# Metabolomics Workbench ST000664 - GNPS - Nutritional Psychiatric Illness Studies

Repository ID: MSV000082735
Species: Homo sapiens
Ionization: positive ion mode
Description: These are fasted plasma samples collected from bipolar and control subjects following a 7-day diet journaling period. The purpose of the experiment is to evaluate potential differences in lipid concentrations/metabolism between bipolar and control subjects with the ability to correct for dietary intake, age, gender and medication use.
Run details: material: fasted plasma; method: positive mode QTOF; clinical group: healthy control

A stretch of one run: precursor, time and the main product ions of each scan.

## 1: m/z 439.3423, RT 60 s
121.1003(1842)  149.0873(681)  153.0929(2070)  167.1086(1442)  214.9626(4908)  223.1710(9999)  239.1433(1725)  239.1608(1725)  240.1527(3457)  240.1658(864)  249.2180(881)  274.9753(1850)  277.2067(929)  301.2466(968)  385.3165(8758)  404.2753(4487)  421.3408(6296)

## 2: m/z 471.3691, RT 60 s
59.0602(1744)  71.1055(589)  116.9681(378)  161.1351(886)  195.0377(6758)  324.7125(1887)  367.2471(1338)  390.3446(9999)  394.3371(1387)  411.0315(2832)  418.3403(7141)  430.1594(2896)  435.3604(729)  436.3419(2917)  453.2368(1486)  471.3631(1516)

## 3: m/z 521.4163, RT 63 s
59.0629(1013)  109.1007(825)  189.1577(966)  195.0341(4100)  244.0519(823)  311.2755(1239)  347.3107(1309)  356.9699(1327)  400.9724(352)  448.1780(2230)  467.3836(1518)  504.2372(9999)  504.2913(395)  521.4227(9022)

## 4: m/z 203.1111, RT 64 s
71.0481(1315)  82.9981(8388)  83.9971(318)  96.0632(679)  101.0100(9999)  102.0128(1050)  111.0049(1095)  119.0192(2079)  143.0184(2071)  143.0575(7314)  155.0821(4992)  155.0990(1295)  161.0636(1759)  167.0796(1792)

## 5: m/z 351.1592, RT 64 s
59.0639(334)  133.0284(1649)  165.0717(1864)  193.0572(1209)  193.0648(5326)  193.0759(2620)  221.1020(431)  231.0860(1322)  232.9821(443)  233.0607(885)  277.0834(9999)  277.1223(1448)  317.0463(1033)

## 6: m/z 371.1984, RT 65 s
59.0639(8539)  116.9669(7006)  116.9904(958)  159.0122(1953)  195.0336(9999)  231.0892(3027)  250.9982(1402)  268.2567(2717)  268.2741(3625)  268.9476(1451)  310.9953(390)  315.1379(2357)  325.2903(399)  329.0070(3210)  336.2656(406)

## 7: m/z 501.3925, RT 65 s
59.0596(106)  195.0325(385)  195.0441(642)  245.1720(576)  448.3409(779)  465.3614(1190)  466.3715(2085)  483.3740(1617)  501.3873(9999)

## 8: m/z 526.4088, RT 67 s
59.0620(1279)  89.0589(1725)  93.0810(1807)  133.0862(2401)  133.0989(1081)  177.1065(1108)  249.1863(6966)  261.2452(1345)  267.1947(5200)  327.2028(9813)  327.2242(1882)  405.9499(1258)  468.3160(4052)  473.3533(3621)  473.3840(1359)  491.3655(7841)  491.4109(4382)  509.3933(9999)

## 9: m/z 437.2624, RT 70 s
59.0603(2646)  196.9190(439)  204.9853(448)  256.9630(9999)  261.0371(5493)  262.0462(1013)  273.1890(517)  307.1473(1645)  316.9881(2785)  317.0132(1114)  377.1311(1520)  377.1550(2431)  385.3143(1229)  419.3637(1922)  420.2731(2566)  420.3189(3850)  437.2664(2291)

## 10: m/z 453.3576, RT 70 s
59.0635(1637)  133.0812(1229)  193.0076(2959)  194.0106(2966)  239.1476(2746)  259.0778(1143)  269.2482(1165)  306.1469(7367)  319.2712(1269)  375.3277(2064)  389.3334(5253)  389.3533(3152)  400.3395(6396)  417.3297(9999)  418.3138(1452)  435.3734(2964)  436.2882(2225)  453.3582(6049)

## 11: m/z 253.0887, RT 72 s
59.0629(3940)  88.9391(366)  116.9682(6611)  134.9785(662)  195.0363(9999)  253.0912(1337)

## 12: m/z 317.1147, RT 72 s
58.0663(121)  174.1526(210)  196.9156(948)  196.9567(438)  244.0804(124)  246.2239(125)  254.9850(508)  256.9661(2529)  299.1956(550)  300.2531(413)  300.2677(413)  317.1155(9999)

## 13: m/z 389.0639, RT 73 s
116.9680(3628)  134.9789(513)  195.0362(9999)  371.0518(1815)  389.0617(587)

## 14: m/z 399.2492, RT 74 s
59.0616(458)  85.0321(653)  98.9827(704)  101.0941(449)  199.0751(1915)  222.7935(445)  227.1763(674)  256.9620(2612)  296.2984(1027)  297.1505(385)  299.1668(2920)  317.1053(1460)  338.9648(1824)  338.9824(549)  339.0924(412)  340.2478(619)  381.3165(727)  399.2463(9999)

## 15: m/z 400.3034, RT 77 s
57.0735(1052)  88.0755(440)  89.0614(640)  121.0654(1620)  133.0869(901)  147.0766(644)  165.0903(1817)  177.1142(873)  183.0996(380)  209.1176(1084)  233.1929(559)  263.2380(507)  271.1551(9999)  277.2114(312)  365.2524(358)  383.2787(9101)

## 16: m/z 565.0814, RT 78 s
116.9676(398)  195.0353(2961)  268.9467(323)  310.9962(376)  329.0132(1128)  353.0474(362)  371.0517(9999)  565.0788(778)

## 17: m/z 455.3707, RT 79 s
144.9253(1377)  195.0393(1797)  265.2206(1862)  335.0562(2356)  349.3424(1069)  373.3447(1105)  377.3512(2222)  391.3687(2263)  391.3922(1132)  394.8985(1137)  395.3558(7676)  395.3740(1706)  401.3342(5647)  401.3570(1718)  402.3252(1434)  419.3513(9999)  437.3593(2392)  438.3212(2993)

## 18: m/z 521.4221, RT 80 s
86.0978(398)  104.1076(1738)  105.1099(575)  125.0001(653)  184.0735(9999)  185.0761(2799)  503.3329(3927)

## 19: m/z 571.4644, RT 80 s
59.0644(1077)  125.0031(715)  184.0722(1537)  185.0793(387)  195.0381(1290)  253.0788(339)  371.2264(959)  377.2364(1518)  411.2911(432)  483.2502(625)  512.2388(483)  518.3956(324)  535.3279(658)  542.3141(496)  553.3320(836)  553.3552(334)  554.4198(502)  571.4586(9999)

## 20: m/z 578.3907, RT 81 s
184.0728(1379)  502.3310(547)  520.3389(9999)  578.3922(1260)

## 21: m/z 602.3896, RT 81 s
104.1096(364)  184.0735(1232)  483.2510(356)  526.3243(499)  542.3231(856)  544.3391(9999)  602.3984(984)

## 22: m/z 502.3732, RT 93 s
89.0614(302)  121.0667(306)  133.0861(557)  165.0897(308)  177.1138(461)  209.1221(359)  247.2077(421)  271.1598(165)  291.2353(934)  359.2063(1241)  485.3495(4809)  502.3704(9999)

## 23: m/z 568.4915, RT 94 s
100.1138(1758)  104.1088(845)  146.9819(489)  363.2935(422)  465.2502(381)  469.3954(314)  508.3240(636)  508.3504(521)  509.2650(9999)  551.3995(358)  568.4960(4752)

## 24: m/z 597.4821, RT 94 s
59.0639(1680)  104.1062(165)  184.0718(623)  195.0323(226)  420.2042(190)  479.2632(405)  480.3739(152)  497.3451(309)  498.3235(302)  498.3516(354)  513.1974(157)  535.2714(294)  535.2948(630)  539.4328(215)  561.4718(164)  561.4978(329)  595.6580(169)  597.4836(9999)

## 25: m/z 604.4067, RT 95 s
184.0734(1112)  528.3444(579)  546.3536(9999)  587.4203(345)

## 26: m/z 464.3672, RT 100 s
163.1490(2942)  187.1482(1871)  205.1574(753)  223.1707(6362)  265.2226(666)  279.2396(1230)  313.2105(579)  319.2639(585)  383.3418(1763)  387.3423(966)  393.3042(973)  401.3374(5024)  411.3189(4006)  411.3379(652)  429.3348(5595)  447.1671(1681)  447.3492(9999)  464.3618(5161)

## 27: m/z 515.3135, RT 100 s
104.1068(1099)  162.9469(689)  240.1048(229)  281.2608(297)  313.2619(1138)  419.1823(332)  431.1738(368)  431.1904(460)  444.3951(373)  449.1790(500)  462.4046(254)  478.3050(323)  478.3313(1733)  485.7617(390)  485.7858(390)  486.2875(195)  513.6674(201)  515.3158(9999)

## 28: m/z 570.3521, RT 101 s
104.1074(345)  124.9986(109)  133.0864(197)  184.0746(1343)  195.0329(117)  371.2286(355)  376.2540(105)  431.1873(113)  496.3370(266)  511.2536(172)  511.2882(184)  517.3813(197)  535.4312(125)  552.3354(495)  552.3707(127)  553.4005(127)  553.4278(153)  570.3516(9999)

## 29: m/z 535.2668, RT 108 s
59.0629(9999)  104.1036(3833)  125.1042(1100)  165.0302(632)  183.0385(998)  195.0302(4413)  195.0451(1029)  221.1494(731)  221.1735(2193)  255.1631(9955)  404.3095(1977)  435.1823(3589)  475.2227(4823)  476.2271(3755)  500.3773(825)  517.3687(1677)  517.3943(559)  533.6874(1703)

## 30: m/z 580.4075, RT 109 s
184.0739(1417)  504.3464(879)  522.3558(9999)  580.4054(2590)
